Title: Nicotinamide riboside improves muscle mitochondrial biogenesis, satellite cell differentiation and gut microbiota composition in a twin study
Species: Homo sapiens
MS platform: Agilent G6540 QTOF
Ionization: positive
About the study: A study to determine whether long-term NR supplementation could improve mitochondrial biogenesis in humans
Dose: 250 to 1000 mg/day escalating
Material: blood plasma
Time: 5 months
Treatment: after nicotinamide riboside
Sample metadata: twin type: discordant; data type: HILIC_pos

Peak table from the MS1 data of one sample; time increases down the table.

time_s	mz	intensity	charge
367	153.102	3.3e2	-
367	709.513	4.1e2	-
367	111.055	3.8e2	-
368	166.122	5.1e2	-
368	139.049	3.9e2	-
368	453.398	6.1e2	-
368	359.370	5.2e2	-
368	378.326	5.0e2	-
369	209.131	5.4e2	-
369	585.474	4.8e2	-
369	115.086	4.7e2	-
369	300.896	3.3e2	-
370	428.338	7.4e2	-
370	234.221	4.4e2	-
370	469.396	4.1e2	-
370	787.604	3.6e2	-
370	212.145	6.7e2	-
370	644.494	5.5e2	-
370	499.851	5.1e2	-
371	311.314	6.6e2	-
371	122.054	3.9e2	-
372	227.174	6.8e2	-
372	605.384	4.9e2	-
372	252.157	4.8e2	-
372	413.262	4.1e2	-
372	114.065	3.4e2	-
372	133.064	3.3e2	-
372	272.233	7.3e2	-
372	172.956	4.9e2	-
372	284.330	4.7e2	-
372	340.347	3.7e2	-
372	378.322	3.5e2	-
373	157.133	6.3e2	-
373	179.127	5.1e2	-
373	141.065	5.0e2	-
373	224.173	4.6e2	-
373	197.129	3.9e2	-
373	794.649	6.1e2	-
373	127.085	4.4e2	-
373	174.125	3.9e2	-
373	83.060	3.6e2	-
373	195.185	3.4e2	-
374	147.077	7.5e2	-
374	150.113	6.1e2	-
374	488.266	3.8e2	-
374	702.536	3.5e2	-
374	171.149	3.4e2	-
375	409.370	4.9e2	-
375	325.201	4.6e2	-
375	181.168	4.4e2	-
375	242.220	6.8e2	-
375	123.055	5.2e2	-
375	458.825	4.8e2	-
375	148.095	4.7e2	-
375	135.043	4.2e2	-
375	333.300	4.2e2	-
375	152.071	3.7e2	-
375	131.161	3.7e2	-
376	234.147	5.8e2	-
376	138.058	5.5e2	-
376	151.035	5.3e2	-
376	363.309	3.4e2	-
376	422.346	4.8e2	-
376	460.242	4.4e2	-
376	111.055	4.4e2	-
376	56.049	3.9e2	-
377	923.014	7.2e2	-
377	384.401	5.2e2	-
378	295.213	5.8e2	-
378	309.222	7.1e2	-
378	322.284	5.3e2	-
378	284.924	4.3e2	-
379	141.066	6.4e2	-
379	469.392	6.1e2	-
379	548.493	5.7e2	-
379	381.341	4.1e2	-
379	124.040	4.0e2	-
379	428.382	4.0e2	-
379	675.683	3.8e2	-
379	615.490	3.6e2	-
379	298.047	3.5e2	-
379	339.881	4.6e2	-
379	352.313	3.7e2	-
379	224.989	3.6e2	-
380	271.893	4.7e2	-
380	273.254	4.1e2	-
380	160.181	4.0e2	-
380	391.340	4.0e2	-
381	365.343	4.3e2	-
381	396.335	3.9e2	-
381	200.165	3.9e2	-
381	143.081	3.3e2	-
382	513.419	4.7e2	-
382	530.403	4.4e2	-
382	125.069	3.5e2	-
382	444.240	3.3e2	-
382	316.321	6.0e2	-
382	295.214	5.7e2	-
382	351.329	5.0e2	-
382	354.339	4.1e2	-
382	137.069	3.5e2	-
383	155.082	5.8e2	-
383	795.649	4.9e2	-
383	152.118	4.8e2	-
383	123.055	3.5e2	-
384	394.165	6.6e2	-
384	111.091	4.7e2	-
384	170.127	3.9e2	-
384	359.366	3.9e2	-
384	413.264	3.4e2	-
384	174.123	3.3e2	-
384	114.055	6.1e2	-
384	344.227	4.8e2	-
384	378.325	4.6e2	-
384	234.221	4.4e2	-
384	384.403	4.4e2	-
384	114.091	4.3e2	-
384	135.067	4.1e2	-
384	64.926	3.9e2	-
384	176.081	3.4e2	-
385	122.055	5.5e2	-
385	768.632	3.5e2	-
386	353.947	5.2e2	-
386	402.358	3.8e2	-
386	675.673	3.6e2	-
386	794.652	5.2e2	-
386	358.092	5.0e2	-
386	227.153	4.8e2	-
386	198.158	4.2e2	-
386	750.561	4.0e2	-
386	367.993	4.0e2	-
386	136.058	3.9e2	-
386	402.353	3.7e2	-
386	131.961	3.4e2	-
387	340.352	3.6e2	-
387	114.066	3.6e2	-
387	143.117	7.4e2	-
387	388.251	3.4e2	-
388	336.321	6.5e2	-
388	312.328	5.7e2	-
388	256.175	5.7e2	-
388	497.423	5.0e2	-
388	469.398	3.9e2	-
389	499.853	5.6e2	-
389	605.386	4.9e2	-
389	782.640	4.6e2	-
389	371.321	4.0e2	-
389	576.320	3.6e2	-
389	460.239	5.3e2	-
389	314.342	4.9e2	-
389	707.490	4.4e2	-
389	159.076	4.2e2	-
389	137.071	4.1e2	-
390	266.222	4.4e2	-
390	283.174	3.8e2	-
390	339.879	3.8e2	-
390	255.943	7.6e2	-
390	212.143	7.0e2	-
390	151.035	4.7e2	-
391	289.292	5.7e2	-
391	148.060	5.3e2	-
392	430.390	3.4e2	-
392	152.116	5.2e2	-
393	787.602	4.7e2	-
393	170.129	4.4e2	-
393	213.120	4.2e2	-
393	702.531	3.7e2	-
393	540.450	7.2e2	-
393	378.325	5.8e2	-
393	237.232	5.7e2	-
393	229.199	5.6e2	-
393	181.169	4.6e2	-
393	585.472	3.8e2	-
394	393.291	3.8e2	-
395	309.227	6.5e2	-
395	284.330	6.3e2	-
395	243.288	6.0e2	-
395	160.180	4.0e2	-
395	165.111	3.9e2	-
395	384.400	6.7e2	-
395	137.070	3.8e2	-
395	141.066	3.8e2	-
395	209.136	3.5e2	-
396	114.091	4.7e2	-
396	453.398	4.4e2	-
396	122.054	4.4e2	-
396	141.102	4.0e2	-
397	571.460	5.7e2	-
397	359.370	4.8e2	-
397	138.058	4.6e2	-
397	145.075	4.1e2	-
397	557.445	4.0e2	-
397	115.085	3.7e2	-
397	123.055	3.4e2	-
397	300.202	7.2e2	-
397	353.947	6.3e2	-
397	341.920	3.5e2	-
398	425.366	6.9e2	-
398	566.570	4.2e2	-
398	128.081	3.8e2	-
398	300.290	5.2e2	-
398	333.114	4.1e2	-
398	391.338	3.5e2	-
398	432.281	3.4e2	-
399	218.139	5.4e2	-
399	285.297	4.2e2	-
399	314.339	3.6e2	-
400	208.133	6.5e2	-
400	171.148	5.0e2	-
400	284.924	4.5e2	-
400	146.080	3.9e2	-
400	131.161	3.8e2	-
400	211.143	3.6e2	-
400	444.246	3.5e2	-
400	572.452	3.4e2	-
400	139.049	5.5e2	-
400	195.186	5.3e2	-
400	150.113	4.6e2	-
400	295.216	4.0e2	-
400	313.917	3.7e2	-
401	497.426	4.4e2	-
401	679.514	3.5e2	-
401	136.061	5.8e2	-
401	381.338	4.3e2	-
401	162.125	3.6e2	-
402	787.609	4.0e2	-
402	302.304	3.5e2	-
403	172.956	6.2e2	-
403	152.118	6.0e2	-
403	422.344	3.9e2	-
403	217.081	6.4e2	-
404	136.112	7.8e2	-
404	237.170	5.6e2	-
404	210.160	3.8e2	-
404	223.153	3.8e2	-
404	794.647	5.1e2	-
404	242.220	5.0e2	-
404	513.418	4.7e2	-
404	709.515	3.8e2	-
404	702.532	3.6e2	-
405	273.257	3.6e2	-
405	160.180	3.5e2	-
406	255.943	7.3e2	-
406	469.392	5.6e2	-
406	428.341	4.4e2	-
406	585.475	4.2e2	-
406	316.319	4.0e2	-
406	193.973	6.2e2	-
406	237.232	5.2e2	-
406	388.251	3.6e2	-
407	272.232	5.9e2	-
407	184.985	4.3e2	-
407	601.477	3.6e2	-
408	644.493	5.3e2	-
408	125.070	3.6e2	-
408	256.264	7.6e2	-
408	168.016	4.6e2	-
408	165.111	4.1e2	-
408	133.075	3.8e2	-
408	155.117	3.4e2	-
409	374.362	6.6e2	-
409	663.499	6.2e2	-
409	384.404	4.9e2	-
409	226.158	3.8e2	-
409	199.132	6.7e2	-
409	538.539	5.6e2	-
409	152.119	4.5e2	-
409	135.044	3.9e2	-
410	311.312	5.3e2	-
410	428.336	5.2e2	-
410	171.149	4.5e2	-
410	152.948	4.1e2	-
410	268.157	3.8e2	-
410	679.511	3.4e2	-
411	566.566	4.4e2	-
411	517.394	4.2e2	-
411	333.300	3.9e2	-
411	316.322	5.7e2	-
411	272.255	3.8e2	-
411	453.396	3.6e2	-
411	351.330	3.5e2	-
412	395.357	5.6e2	-
412	157.135	3.9e2	-
412	341.898	3.8e2	-
412	336.317	6.3e2	-
412	242.222	5.6e2	-
412	548.294	4.2e2	-
412	111.055	4.1e2	-
412	122.055	3.4e2	-
413	229.198	6.2e2	-
413	504.265	5.8e2	-
413	344.227	5.3e2	-
413	548.495	5.1e2	-
413	160.181	5.1e2	-
413	195.185	4.6e2	-
413	203.064	4.1e2	-
413	295.211	3.8e2	-
413	325.204	3.3e2	-
414	328.161	3.9e2	-
414	150.113	3.8e2	-
414	665.458	3.4e2	-
414	156.113	5.1e2	-
414	245.916	3.7e2	-
415	239.149	7.7e2	-
415	142.097	6.1e2	-
415	363.311	5.0e2	-
416	156.076	6.1e2	-
417	923.012	7.4e2	-
417	227.155	5.2e2	-
417	155.082	4.8e2	-
417	139.049	4.2e2	-
417	179.126	3.7e2	-
417	284.328	6.4e2	-
417	707.492	5.7e2	-
417	282.279	5.2e2	-
417	172.957	4.8e2	-
417	354.338	4.6e2	-
417	787.604	4.1e2	-
418	289.293	4.5e2	-
418	395.353	4.4e2	-
418	101.059	4.1e2	-
418	165.113	4.0e2	-
419	516.388	5.7e2	-
419	279.162	5.2e2	-
419	351.326	3.7e2	-
419	371.318	3.7e2	-
419	223.990	6.7e2	-
419	178.123	4.5e2	-
419	325.201	4.2e2	-
420	565.566	7.8e2	-
420	212.144	7.0e2	-
420	709.514	4.8e2	-
420	129.065	3.9e2	-
420	284.333	3.8e2	-
421	497.423	5.8e2	-
421	312.326	5.1e2	-
421	707.498	4.5e2	-
421	210.159	4.2e2	-
421	356.078	3.4e2	-
422	237.170	5.7e2	-
422	571.457	4.4e2	-
422	428.340	4.9e2	-
422	585.477	3.9e2	-
422	114.091	3.8e2	-
422	64.927	3.8e2	-
422	302.305	3.7e2	-
422	114.067	3.7e2	-
423	266.223	5.6e2	-
423	586.462	4.8e2	-
423	675.674	4.6e2	-
423	279.158	4.6e2	-
423	195.185	5.0e2	-
423	234.103	3.9e2	-
425	237.231	6.3e2	-
425	229.199	5.0e2	-
425	378.322	5.0e2	-
425	377.323	4.4e2	-
425	285.299	3.8e2	-
425	208.170	3.6e2	-
426	322.287	6.1e2	-
426	174.956	5.8e2	-
426	314.342	5.0e2	-
426	243.289	4.2e2	-
426	273.254	3.8e2	-
426	143.959	6.3e2	-
426	428.385	4.0e2	-
426	351.333	3.7e2	-
427	384.401	5.5e2	-
427	284.329	5.4e2	-
427	289.290	4.8e2	-
427	628.492	3.6e2	-
428	702.535	4.8e2	-
428	150.127	4.7e2	-
428	309.223	4.9e2	-
428	175.118	3.8e2	-
428	312.329	3.8e2	-
429	244.188	6.9e2	-
429	273.917	6.2e2	-
429	152.947	4.7e2	-
429	369.381	4.6e2	-
430	111.055	4.3e2	-
430	504.267	3.8e2	-
430	223.989	5.9e2	-
430	336.324	4.8e2	-
430	679.513	4.4e2	-
430	571.457	4.4e2	-
431	239.150	6.9e2	-
431	787.605	5.1e2	-
431	131.961	3.4e2	-
431	225.132	6.5e2	-
431	372.187	5.3e2	-
431	279.161	5.2e2	-
431	340.351	4.8e2	-
431	469.393	3.9e2	-
432	538.541	7.7e2	-
432	453.397	5.0e2	-
433	614.489	6.2e2	-
433	316.319	4.8e2	-
433	166.121	4.7e2	-
433	351.328	4.5e2	-
